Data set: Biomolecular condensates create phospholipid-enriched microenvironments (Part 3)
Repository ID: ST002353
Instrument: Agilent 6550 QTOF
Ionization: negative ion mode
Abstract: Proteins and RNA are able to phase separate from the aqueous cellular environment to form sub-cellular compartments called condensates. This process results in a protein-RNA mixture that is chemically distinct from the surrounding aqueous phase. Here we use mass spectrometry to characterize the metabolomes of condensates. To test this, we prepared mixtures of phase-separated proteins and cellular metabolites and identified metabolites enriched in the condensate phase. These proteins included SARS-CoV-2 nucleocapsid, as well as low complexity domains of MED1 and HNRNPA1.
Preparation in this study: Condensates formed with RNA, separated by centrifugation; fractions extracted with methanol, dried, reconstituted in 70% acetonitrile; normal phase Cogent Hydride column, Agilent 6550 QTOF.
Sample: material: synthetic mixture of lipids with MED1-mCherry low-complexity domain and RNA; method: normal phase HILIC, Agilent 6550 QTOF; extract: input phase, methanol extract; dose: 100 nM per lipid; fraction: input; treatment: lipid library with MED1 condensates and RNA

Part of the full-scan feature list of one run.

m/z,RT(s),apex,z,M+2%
358.996,1582,8.0e3,-,-
328.084,1583,1.0e4,-,-
287.036,1583,9.6e3,-,-
259.002,1583,9.2e3,-,-
431.090,1583,7.8e3,-,-
276.168,1584,9.8e3,-,-
185.155,1585,1.5e4,-,-
207.010,1585,1.1e4,-,-
147.030,1585,9.1e3,-,-
465.112,1586,9.2e3,-,-
445.106,1586,9.1e3,-,-
206.015,1586,8.9e3,-,-
254.996,1586,8.2e3,-,-
259.111,1586,7.2e3,-,-
406.094,1588,7.9e3,-,-
641.152,1590,2.2e4,-,-
633.186,1590,1.4e4,-,-
231.049,1591,1.1e4,-,-
169.015,1591,7.5e3,-,-
201.024,1591,7.4e3,-,-
464.115,1592,9.1e3,-,-
636.085,1592,7.5e3,-,-
145.049,1593,1.8e4,-,-
163.040,1593,1.3e4,-,-
383.206,1594,1.1e4,-,-
55.018,1595,1.0e4,-,-
157.061,1595,7.7e3,-,-
259.079,1596,8.9e3,-,-
145.038,1597,2.5e4,-,-
100.012,1597,8.3e3,-,-
248.040,1598,9.5e3,-,-
249.034,1598,8.9e3,-,-
158.940,1598,8.7e3,-,-
345.150,1598,8.4e3,-,-
406.094,1598,8.3e3,-,-
281.042,1598,8.2e3,-,-
226.992,1599,1.5e4,-,-
955.224,1599,1.0e4,-,-
420.109,1599,8.6e3,-,-
159.939,1600,1.5e4,-,-
205.024,1600,1.0e4,-,-
347.003,1600,1.0e4,-,-
202.999,1600,9.2e3,-,-
326.991,1601,1.1e4,-,-
180.991,1601,9.9e3,-,-
187.063,1601,9.6e3,-,-
162.043,1601,9.1e3,-,-
192.991,1601,8.5e3,-,-
145.014,1602,1.2e4,-,-
115.004,1602,9.5e3,-,-
289.030,1603,9.2e3,-,-
157.061,1603,9.0e3,-,-
249.185,1604,9.5e3,-,-
197.022,1604,9.5e3,-,-
132.014,1605,9.9e3,-,-
157.089,1606,1.3e4,-,-
100.012,1606,9.0e3,-,-
463.117,1606,9.0e3,-,-
141.092,1607,1.1e4,-,-
187.095,1607,8.6e3,-,-
154.063,1608,9.8e3,-,-
208.032,1609,8.9e3,-,-
230.987,1609,8.6e3,-,-
223.011,1611,9.2e3,-,-
335.046,1612,1.5e4,-,-
279.159,1612,1.0e4,-,-
406.095,1612,7.9e3,-,-
308.194,1613,1.2e4,-,-
628.140,1615,1.1e4,-,-
234.082,1615,9.9e3,-,-
420.110,1615,8.2e3,-,-
316.044,1617,8.8e3,-,-
275.056,1618,1.2e4,-,-
115.040,1618,1.1e4,-,-
205.021,1618,9.4e3,-,-
165.020,1619,9.1e3,-,-
351.041,1620,9.7e3,-,-
115.076,1622,1.2e4,-,-
205.025,1623,1.0e4,-,-
103.023,1626,1.8e4,-,-
223.012,1627,9.0e3,-,-
197.081,1630,1.3e4,-,-
326.993,1630,1.2e4,-,-
176.999,1630,1.2e4,-,-
132.036,1630,1.2e4,-,-
177.016,1631,2.0e4,-,-
933.243,1631,1.3e4,-,-
132.014,1631,1.2e4,-,-
406.094,1633,1.0e4,-,-
288.034,1633,9.5e3,-,-
120.035,1635,1.4e4,-,-
187.063,1635,1.2e4,-,-
212.981,1635,1.2e4,-,-
202.999,1635,9.7e3,-,-
308.999,1635,9.3e3,-,-
628.139,1636,1.0e4,-,-
145.014,1637,1.1e4,-,-
383.206,1640,9.1e3,-,-
192.015,1641,1.6e4,-,-
636.085,1644,1.0e4,-,-
192.034,1647,2.5e4,-,-
153.013,1647,1.1e4,-,-
209.154,1648,1.0e4,-,-
308.998,1649,9.7e3,-,-
192.031,1652,2.5e4,-,-
188.025,1653,1.3e4,-,-
294.984,1653,1.3e4,-,-
159.066,1653,1.6e4,-,-
355.026,1654,1.1e4,-,-
354.031,1659,1.2e4,-,-
141.092,1659,1.1e4,-,-
326.993,1660,1.2e4,-,-
212.981,1661,1.1e4,-,-
176.999,1661,1.1e4,-,-
167.071,1662,1.2e4,-,-
235.162,1663,1.3e4,-,-
633.186,1667,1.1e4,-,-
256.236,1669,1.2e4,-,-
42.002,1669,1.1e4,-,-
120.035,1674,1.4e4,-,-
235.161,1674,1.1e4,-,-
103.023,1677,1.8e4,-,-
75.009,1679,1.6e4,-,-
303.054,1680,1.4e4,-,-
157.089,1681,1.2e4,-,-
185.155,1681,1.2e4,-,-
289.259,1684,1.3e4,-,-
131.071,1685,1.6e4,-,-
179.071,1691,1.2e4,-,-
192.033,1693,2.3e4,-,-
942.212,1694,1.2e4,-,-
972.139,1695,1.3e4,-,-
289.244,1698,1.4e4,-,-
350.052,1699,1.2e4,-,-
185.155,1699,1.2e4,-,-
265.180,1704,1.1e4,-,-
129.092,1705,1.3e4,-,-
159.939,1707,1.3e4,-,-
349.057,1712,1.2e4,-,-
399.200,1716,1.3e4,-,-
345.999,1716,1.1e4,-,-
192.032,1718,2.4e4,-,-
120.035,1718,1.2e4,-,-
252.133,1720,1.2e4,-,-
350.052,1721,1.2e4,-,-
345.999,1729,1.2e4,-,-
